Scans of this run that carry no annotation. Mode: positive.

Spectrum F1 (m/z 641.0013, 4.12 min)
strong (>30%): 61.0586 144.0704 176.9535 275.0458 334.7337 340.8973 406.8873 424.8321 448.8103 477.8080 582.9199 602.0153 602.1144 626.7850

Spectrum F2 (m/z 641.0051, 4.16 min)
strong (>30%): 296.9398 381.8471 401.0303 468.8171 476.7961 512.7919 518.0100 602.0216 603.0266
medium (5-30%): 332.9359 369.8354 389.8517 398.9590 523.4339

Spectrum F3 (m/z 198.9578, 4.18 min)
strong (>30%): 156.9635 158.9666 174.9736 175.9711
medium (5-30%): 84.9586 107.0491 138.9564 139.9478 140.9585 172.9727 176.9805 177.0540 192.9787 194.9918

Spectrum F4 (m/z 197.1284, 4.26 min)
strong (>30%): 138.9536 156.9610 174.9729
medium (5-30%): 105.9761 109.1033 118.9286 140.9571 152.9483 154.0696 154.0842 170.9602 176.8715 176.9815 185.9715

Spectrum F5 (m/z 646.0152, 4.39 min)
strong (>30%): 644.0128
medium (5-30%): 119.8953 279.1324 296.0021 347.9176 418.7697 435.2531 454.8358 483.4212 512.7946 530.2873 540.7524 570.7554 612.7521

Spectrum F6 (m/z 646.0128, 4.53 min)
strong (>30%): 644.0098
medium (5-30%): 254.1486 356.8883 364.0135 374.9989 380.0392 390.8454 444.9696 451.4633 457.8635 459.3364 484.7682 570.6937 602.2610

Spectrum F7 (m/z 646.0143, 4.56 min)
strong (>30%): 644.0056
medium (5-30%): 120.0865 181.1722 273.0944 347.8545 351.3856 399.9642 427.8325 468.5375 487.8499 489.8012 516.8061 533.3678 644.0999

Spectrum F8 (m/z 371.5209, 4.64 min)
strong (>30%): 100.9724 148.9673 229.9589 247.9321 260.9209 271.9362 288.9873 289.9843 307.9846 313.9392 318.8837 319.8926 327.9961 353.9567

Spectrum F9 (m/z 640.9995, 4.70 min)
strong (>30%): 98.9704 360.3704 370.8559 375.8193 443.9974 453.7808 456.8078 469.7991 489.7529 546.7645 585.3896 602.0236 616.7825 639.2836

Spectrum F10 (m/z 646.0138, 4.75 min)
strong (>30%): 644.0104
medium (5-30%): 249.1631 309.1268 311.8764 332.9396 393.8575 394.8721 449.8301 464.7930 468.3224 471.4075 477.8864 527.7999 546.0070

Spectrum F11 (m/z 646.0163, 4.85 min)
strong (>30%): 644.0059
medium (5-30%): 267.9387 308.9417 384.2362 420.3945 443.2188 450.8513 453.0784 466.8097 495.8014 496.8259 504.4225 524.5264 622.0264

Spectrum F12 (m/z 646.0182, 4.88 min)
strong (>30%): 644.0093
medium (5-30%): 174.0280 204.9761 339.2203 442.1314 443.9431 477.7823 485.8839 494.8208 495.4621 505.3292 530.4156 570.2381 625.7358

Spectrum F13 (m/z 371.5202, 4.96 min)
strong (>30%): 87.9948 105.0023 168.0102 254.9297 267.9094 269.9162 279.9834 282.9114 288.3235 292.8948 297.9920 315.9116 331.9525 338.0043

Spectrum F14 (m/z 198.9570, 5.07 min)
strong (>30%): 156.9643 174.9727
medium (5-30%): 84.9595 88.9371 94.0650 108.9394 122.9473 138.9522 139.9488 140.9570 147.0347 169.9223 175.9722 176.9792

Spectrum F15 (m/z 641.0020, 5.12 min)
strong (>30%): 323.1935 331.8561 353.9166 388.8634 399.8594 409.8763 460.7435 515.9028 516.2460 534.9944 551.3662 578.8049 593.7688 602.0203

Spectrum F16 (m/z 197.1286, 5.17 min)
strong (>30%): 156.9621 174.9738
medium (5-30%): 83.9311 108.0779 120.9525 138.9520 140.9618 153.0634 154.0808 154.9382 157.9630 175.9769 192.9808 193.9854

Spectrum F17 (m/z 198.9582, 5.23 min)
strong (>30%): 138.9501 140.9607 156.9617 174.9726
medium (5-30%): 113.9673 116.8459 129.0691 133.0538 138.9253 157.9585 167.9560 175.9806 176.9804 182.9909

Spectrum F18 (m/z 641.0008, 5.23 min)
strong (>30%): 262.2037 288.9245 300.8853 379.8572 398.9475 400.8593 405.7936 407.8785 458.8169 459.4302 540.4058 583.7699 593.4927 602.0263

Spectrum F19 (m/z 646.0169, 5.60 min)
strong (>30%): 644.0065
medium (5-30%): 307.9292 337.1203 397.3567 423.7472 426.8546 432.2930 449.8456 501.4890 502.2731 509.7985 512.2476 563.7438 578.7522

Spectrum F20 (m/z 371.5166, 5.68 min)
strong (>30%): 99.9975 185.9478 204.9713 221.9187 246.9195 247.9302 251.0493 271.9432 288.9841 289.1611 291.8750 297.9910 301.8792 311.9467

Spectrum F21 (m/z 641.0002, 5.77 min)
strong (>30%): 377.0111 378.2473 420.9408 424.9225 457.3109 463.9364 495.8073 506.1428 506.7914 508.8056 527.2751 529.7794 550.4335 602.0232

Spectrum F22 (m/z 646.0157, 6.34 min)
strong (>30%): 644.0084
medium (5-30%): 248.0443 299.8933 357.8655 384.4506 387.8685 411.4394 472.3233 476.3496 490.9285 493.2965 509.7449 535.4453 574.8854

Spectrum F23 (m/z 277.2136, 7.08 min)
strong (>30%): 149.0238
medium (5-30%): 76.0624 84.9596 134.0993 135.1164 154.9607 155.9198 163.9105 165.9759 167.0378 182.1638 224.9110 239.9375 248.9376

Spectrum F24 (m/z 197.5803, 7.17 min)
strong (>30%): 138.9490 156.9617 174.9724
medium (5-30%): 98.0727 98.9863 111.0136 123.9870 131.0400 135.9448 144.9938 146.0193 160.9942 175.9702 192.9845

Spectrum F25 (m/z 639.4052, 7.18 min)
strong (>30%): 639.4071
medium (5-30%): 179.9944 241.0101 297.0668 301.1461 302.1422 365.1423 373.0616 381.4437 382.2824 407.8507 426.8508 459.8469 514.0581

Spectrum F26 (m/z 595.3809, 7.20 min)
strong (>30%): 595.3812
medium (5-30%): 174.9523 301.1410 319.2188
weak (<5%): 84.9596 200.1018 234.2109 297.0703 353.4345 375.2379 400.0480 416.1786 509.2684 560.7609

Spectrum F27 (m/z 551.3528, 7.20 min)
strong (>30%): 551.3529
medium (5-30%): 199.0936 270.9242 277.2136 301.1396 313.2086 323.2508 325.8759
weak (<5%): 103.0519 216.8956 275.1714 366.9247 427.4958 454.7852

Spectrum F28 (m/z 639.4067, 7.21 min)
strong (>30%): 639.4069
medium (5-30%): 80.9477 103.0721 129.1031 216.9308 271.0879 301.1395 417.8105 445.8803 469.0371 538.0566 565.1326 573.2470 602.0190

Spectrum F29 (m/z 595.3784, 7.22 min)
strong (>30%): 595.3772
medium (5-30%): 171.0670 185.0134 232.0892 236.0733 268.7886 288.1683 301.1493 315.2242 319.2639 414.9508 426.1611 427.7794 454.9506

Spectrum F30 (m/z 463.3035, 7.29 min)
strong (>30%): 463.3023
medium (5-30%): 123.1120 156.0800 212.0052 284.9178 309.1900 318.9728 337.1717 347.2249 348.2109 359.8275 362.0784 379.1759 396.8618

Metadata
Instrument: maXis
Run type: blank
Method: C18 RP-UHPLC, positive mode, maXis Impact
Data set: Breast Milk metabolomics - Solvent Screen
Keywords: Breast Milk
